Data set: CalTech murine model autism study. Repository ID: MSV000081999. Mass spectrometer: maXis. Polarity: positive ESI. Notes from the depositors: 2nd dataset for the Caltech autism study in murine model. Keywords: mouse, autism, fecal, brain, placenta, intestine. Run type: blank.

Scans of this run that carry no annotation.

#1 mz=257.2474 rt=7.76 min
{"productMz": [257.2444,138.9066,239.1581,133.0874,215.1089,130.9992,173.1538,80.9477,194.9909,237.0870,103.0746,135.1155,128.9538,177.0166,223.0397,167.0239,185.0363,175.0362,221.0628,188.9604], "height": [100,19,18,17,16,14,13,12,12,12,11,11,10,10,10,10,10,9,9,8]}

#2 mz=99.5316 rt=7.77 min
{"productMz": [96.0099,97.0099,97.0290,95.9709,88.0254,98.0071], "height": [100,70,49,25,25,13]}

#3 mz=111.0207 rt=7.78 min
{"productMz": [97.0288,106.0135,97.0079,93.0214,99.0114,88.0060,111.0195,88.0276,109.0235,86.9953,98.9890,105.0143,96.0059,99.9710], "height": [100,97,73,68,63,38,37,36,31,25,23,23,20,13]}

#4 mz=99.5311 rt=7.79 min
{"productMz": [97.0116,87.0015,96.0078,97.0296,92.9476,90.9470], "height": [100,51,48,48,33,30]}

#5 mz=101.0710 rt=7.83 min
{"productMz": [101.0729,88.0239,97.0282,79.0208,84.0575,76.9303], "height": [100,92,46,15,7,4]}

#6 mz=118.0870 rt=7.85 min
{"productMz": [118.0870,95.0004], "height": [100,7]}

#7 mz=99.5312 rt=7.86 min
{"productMz": [97.0098,87.0040,90.9497,96.0087], "height": [100,71,57,43]}

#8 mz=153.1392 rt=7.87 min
{"productMz": [153.1384,136.0410,126.0791,111.0452,124.0854,115.9681], "height": [100,14,12,11,8,5]}

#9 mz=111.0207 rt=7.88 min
{"productMz": [87.0057,97.0101,79.0188,100.0344,88.0034,97.0286,100.0121,108.0165,109.0199,96.0100,106.0121,88.1207], "height": [100,99,41,32,30,29,28,24,22,20,18,14]}

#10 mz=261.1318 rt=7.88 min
{"productMz": [261.1333,223.0500,221.0398,207.8196,199.0674], "height": [100,12,7,6,6]}

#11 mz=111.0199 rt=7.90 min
{"productMz": [111.0184,87.0053,88.0032,106.0085,99.9880,96.0101,97.0081,99.0032,106.0849,96.0257], "height": [100,59,51,46,42,41,31,27,17,15]}

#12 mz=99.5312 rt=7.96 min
{"productMz": [88.0225,96.0110,97.0275,91.0281,98.0103,97.0080,90.9449], "height": [100,95,86,70,70,64,23]}
